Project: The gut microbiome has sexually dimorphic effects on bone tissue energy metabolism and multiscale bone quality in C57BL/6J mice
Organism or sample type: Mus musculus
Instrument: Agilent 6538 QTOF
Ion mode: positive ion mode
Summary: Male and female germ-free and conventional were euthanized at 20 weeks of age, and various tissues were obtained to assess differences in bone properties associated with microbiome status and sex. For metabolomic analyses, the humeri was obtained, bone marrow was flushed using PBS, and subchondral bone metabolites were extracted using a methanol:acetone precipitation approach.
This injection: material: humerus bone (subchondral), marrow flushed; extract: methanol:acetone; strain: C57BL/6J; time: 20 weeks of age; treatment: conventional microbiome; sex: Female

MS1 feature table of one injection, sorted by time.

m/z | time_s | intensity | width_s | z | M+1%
296.990 | 6 | 8.9e2 | 3 | - | -
198.121 | 6 | 1.3e3 | 4 | - | -
243.936 | 11 | 5.1e3 | 39 | - | -
231.053 | 11 | 4.2e3 | 24 | - | -
122.160 | 11 | 4.1e3 | 5 | - | -
152.115 | 11 | 4.0e3 | 41 | - | -
268.958 | 11 | 3.9e3 | 39 | - | -
974.802 | 11 | 3.7e3 | 35 | - | -
1042.786 | 11 | 2.9e3 | 27 | - | -
104.958 | 11 | 2.7e3 | 5 | - | -
227.027 | 11 | 2.5e3 | 7 | - | -
245.133 | 11 | 2.4e3 | 5 | - | -
676.854 | 11 | 2.0e3 | 6 | - | -
692.827 | 11 | 1.8e3 | 5 | - | -
268.257 | 11 | 1.8e3 | 43 | - | -
296.289 | 11 | 1.7e3 | 22 | - | -
254.244 | 11 | 1.7e3 | 6 | - | -
431.060 | 11 | 1.7e3 | 6 | - | -
146.978 | 13 | 4.2e3 | 40 | - | -
226.210 | 13 | 2.6e3 | 26 | - | -
166.128 | 13 | 2.6e3 | 39 | - | -
200.950 | 13 | 1.8e3 | 11 | - | -
105.994 | 13 | 1.3e3 | 19 | - | -
104.104 | 14 | 5.6e3 | 43 | - | -
906.815 | 14 | 4.7e3 | 33 | - | -
216.918 | 14 | 3.2e3 | 28 | - | -
133.956 | 14 | 2.8e3 | 41 | - | -
200.945 | 14 | 2.4e3 | 24 | - | -
204.053 | 14 | 2.0e3 | 10 | - | -
583.864 | 14 | 2.0e3 | 10 | - | -
472.913 | 14 | 1.5e3 | 14 | - | -
176.141 | 15 | 5.6e3 | 42 | - | -
256.957 | 15 | 4.8e3 | 39 | - | -
104.954 | 15 | 4.7e3 | 22 | - | -
123.154 | 15 | 3.1e3 | 40 | - | -
126.969 | 15 | 2.1e3 | 17 | - | -
420.875 | 15 | 1.7e3 | 14 | - | -
305.148 | 17 | 5.1e3 | 35 | - | -
215.119 | 17 | 3.3e3 | 41 | - | -
139.117 | 17 | 2.3e3 | 27 | - | -
111.088 | 17 | 1.8e3 | 13 | - | -
120.983 | 18 | 6.0e3 | 36 | - | -
176.035 | 18 | 2.4e3 | 37 | - | -
213.139 | 18 | 2.2e3 | 12 | - | -
274.058 | 18 | 2.2e3 | 12 | - | -
104.012 | 18 | 1.6e3 | 38 | - | -
1178.756 | 20 | 1.4e3 | 20 | - | -
164.139 | 21 | 4.8e3 | 41 | - | -
227.950 | 21 | 2.7e3 | 37 | - | -
227.158 | 21 | 2.7e3 | 41 | - | -
162.012 | 21 | 2.7e3 | 26 | - | -
323.039 | 21 | 2.1e3 | 26 | - | -
101.114 | 21 | 2.0e3 | 15 | - | -
146.999 | 21 | 1.7e3 | 26 | - | -
106.062 | 22 | 3.5e3 | 41 | - | -
242.922 | 22 | 2.9e3 | 39 | - | -
122.172 | 22 | 1.5e3 | 35 | - | -
270.975 | 24 | 6.2e3 | 27 | - | -
331.204 | 24 | 2.1e3 | 41 | - | -
254.244 | 24 | 1.9e3 | 30 | - | -
369.252 | 24 | 1.7e3 | 23 | - | -
259.114 | 24 | 1.6e3 | 18 | - | -
107.070 | 25 | 4.6e3 | 41 | - | -
217.077 | 25 | 2.3e3 | 41 | - | -
284.326 | 25 | 2.2e3 | 25 | - | -
317.116 | 25 | 2.0e3 | 21 | - | -
583.873 | 25 | 1.9e3 | 23 | - | -
311.923 | 25 | 1.6e3 | 20 | - | -
311.002 | 25 | 1.6e3 | 15 | - | -
366.956 | 25 | 1.5e3 | 10 | - | -
289.119 | 26 | 3.3e3 | 41 | - | -
106.955 | 26 | 2.3e3 | 10 | - | -
120.078 | 26 | 2.1e3 | 18 | - | -
298.022 | 28 | 2.6e3 | 38 | - | -
227.027 | 28 | 2.5e3 | 23 | - | -
282.277 | 28 | 1.9e3 | 12 | - | -
315.088 | 28 | 1.8e3 | 12 | - | -
295.087 | 29 | 5.7e3 | 40 | - | -
134.016 | 29 | 4.8e3 | 39 | - | -
319.145 | 29 | 3.5e3 | 39 | - | -
245.095 | 29 | 3.1e3 | 42 | - | -
431.060 | 29 | 2.0e3 | 27 | - | -
507.324 | 29 | 1.4e3 | 22 | - | -
295.936 | 29 | 1.4e3 | 20 | - | -
160.031 | 30 | 2.7e3 | 39 | - | -
349.176 | 30 | 2.3e3 | 44 | - | -
515.882 | 30 | 2.1e3 | 38 | - | -
233.072 | 30 | 2.0e3 | 41 | - | -
189.010 | 30 | 1.8e3 | 26 | - | -
355.141 | 30 | 1.6e3 | 12 | - | -
855.817 | 30 | 1.6e3 | 29 | - | -
131.959 | 32 | 5.4e3 | 41 | - | -
295.147 | 32 | 3.4e3 | 41 | - | -
204.058 | 32 | 2.9e3 | 30 | - | -
165.009 | 32 | 1.8e3 | 26 | - | -
315.187 | 32 | 1.7e3 | 14 | - | -
320.949 | 32 | 1.6e3 | 20 | - | -
1110.781 | 32 | 1.2e3 | 11 | - | -
231.058 | 33 | 3.6e3 | 11 | - | -
213.007 | 33 | 2.4e3 | 39 | - | -
269.991 | 33 | 2.3e3 | 26 | - | -
676.854 | 33 | 1.4e3 | 12 | - | -
289.155 | 36 | 3.8e3 | 41 | - | -
135.102 | 36 | 3.6e3 | 27 | - | -
245.133 | 36 | 3.0e3 | 19 | - | -
176.062 | 37 | 5.7e3 | 41 | - | -
107.965 | 37 | 5.0e3 | 40 | - | -
161.013 | 37 | 3.3e3 | 39 | - | -
274.058 | 37 | 2.2e3 | 22 | - | -
434.939 | 37 | 1.2e3 | 8 | - | -
255.054 | 39 | 3.6e3 | 26 | - | -
106.901 | 39 | 2.4e3 | 14 | - | -
191.024 | 39 | 2.2e3 | 22 | - | -
366.956 | 39 | 2.2e3 | 8 | - | -
702.859 | 40 | 5.3e3 | 11 | - | -
130.155 | 40 | 4.6e3 | 40 | - | -
214.136 | 40 | 4.0e3 | 40 | - | -
139.104 | 40 | 1.9e3 | 14 | - | -
203.061 | 40 | 1.9e3 | 29 | - | -
188.026 | 41 | 3.1e3 | 40 | - | -
288.150 | 41 | 1.9e3 | 39 | - | -
369.258 | 41 | 1.4e3 | 8 | - | -
175.030 | 44 | 4.7e3 | 40 | - | -
217.041 | 44 | 2.8e3 | 39 | - | -
190.039 | 44 | 2.7e3 | 39 | - | -
317.116 | 44 | 1.6e3 | 12 | - | -
282.271 | 44 | 1.5e3 | 8 | - | -
315.088 | 44 | 1.3e3 | 10 | - | -
259.108 | 45 | 1.9e3 | 23 | - | -
355.141 | 45 | 1.6e3 | 8 | - | -
296.289 | 45 | 1.5e3 | 14 | - | -
204.118 | 105 | 6.0e3 | 8 | - | -
148.131 | 105 | 5.7e3 | 12 | - | -
192.299 | 107 | 4.2e3 | 7 | - | -
261.577 | 126 | 5.9e3 | 8 | - | -
270.975 | 131 | 6.3e3 | 25 | - | -
719.843 | 142 | 6.2e3 | 8 | - | -
104.268 | 145 | 5.6e3 | 11 | - | -
583.873 | 146 | 6.0e3 | 10 | - | -
753.826 | 150 | 5.3e3 | 5 | - | -
804.819 | 158 | 6.0e3 | 10 | - | -
523.804 | 161 | 6.0e3 | 11 | - | -
576.376 | 167 | 5.5e3 | 5 | - | -
120.147 | 169 | 4.3e3 | 14 | - | -
532.973 | 171 | 5.9e3 | 8 | - | -
671.337 | 182 | 4.7e3 | 7 | - | -
333.112 | 184 | 5.4e3 | 10 | - | -
192.251 | 190 | 5.8e3 | 16 | - | -
1021.616 | 194 | 5.8e3 | 12 | - | -
550.318 | 194 | 5.1e3 | 10 | - | -
227.111 | 198 | 4.6e3 | 16 | - | -
103.998 | 198 | 3.6e3 | 22 | - | -
321.111 | 199 | 5.5e3 | 23 | - | -
671.337 | 199 | 5.4e3 | 10 | - | -
151.126 | 199 | 5.4e3 | 29 | - | -
104.204 | 199 | 5.2e3 | 26 | - | -
515.985 | 199 | 5.0e3 | 22 | - | -
218.170 | 199 | 4.9e3 | 19 | - | -
104.225 | 199 | 4.5e3 | 12 | - | -
104.257 | 201 | 4.2e3 | 12 | - | -
608.969 | 203 | 4.9e3 | 15 | - | -
221.035 | 203 | 4.6e3 | 15 | - | -
104.268 | 203 | 4.3e3 | 10 | - | -
566.979 | 205 | 6.2e3 | 27 | - | -
104.275 | 205 | 4.2e3 | 18 | - | -
294.932 | 206 | 6.0e3 | 29 | - | -
104.211 | 206 | 5.3e3 | 30 | - | -
135.102 | 206 | 4.3e3 | 33 | - | -
243.019 | 209 | 6.1e3 | 30 | - | -
606.389 | 209 | 5.4e3 | 11 | - | -
305.154 | 209 | 4.3e3 | 16 | - | -
702.859 | 212 | 5.1e3 | 16 | - | -
634.865 | 212 | 4.9e3 | 10 | - | -
540.887 | 212 | 4.7e3 | 10 | - | -
676.854 | 212 | 4.6e3 | 8 | - | -
556.856 | 213 | 4.8e3 | 14 | - | -
472.898 | 213 | 4.5e3 | 11 | - | -
447.894 | 213 | 3.2e3 | 7 | - | -
498.891 | 214 | 5.4e3 | 10 | - | -
770.841 | 216 | 5.1e3 | 12 | - | -
692.827 | 216 | 5.1e3 | 12 | - | -
760.812 | 216 | 4.4e3 | 7 | - | -
352.890 | 217 | 5.3e3 | 15 | - | -
488.867 | 217 | 4.3e3 | 14 | - | -
715.361 | 218 | 3.7e3 | 8 | - | -
628.398 | 220 | 6.2e3 | 10 | 2 | 57
266.846 | 221 | 6.0e3 | 10 | - | -
392.792 | 221 | 4.7e3 | 7 | - | -
402.815 | 221 | 4.4e3 | 8 | - | -
196.860 | 221 | 4.2e3 | 5 | - | -
400.821 | 221 | 3.9e3 | 20 | - | -
264.850 | 222 | 5.5e3 | 11 | - | -
258.812 | 222 | 3.9e3 | 7 | - | -
198.855 | 222 | 3.4e3 | 7 | - | -
222.864 | 224 | 6.1e3 | 19 | - | -
408.763 | 224 | 3.3e3 | 7 | - | -
104.552 | 227 | 4.5e3 | 10 | - | -
586.860 | 228 | 4.5e3 | 8 | - | -
134.028 | 229 | 5.8e3 | 42 | - | -
137.057 | 229 | 5.1e3 | 16 | - | -
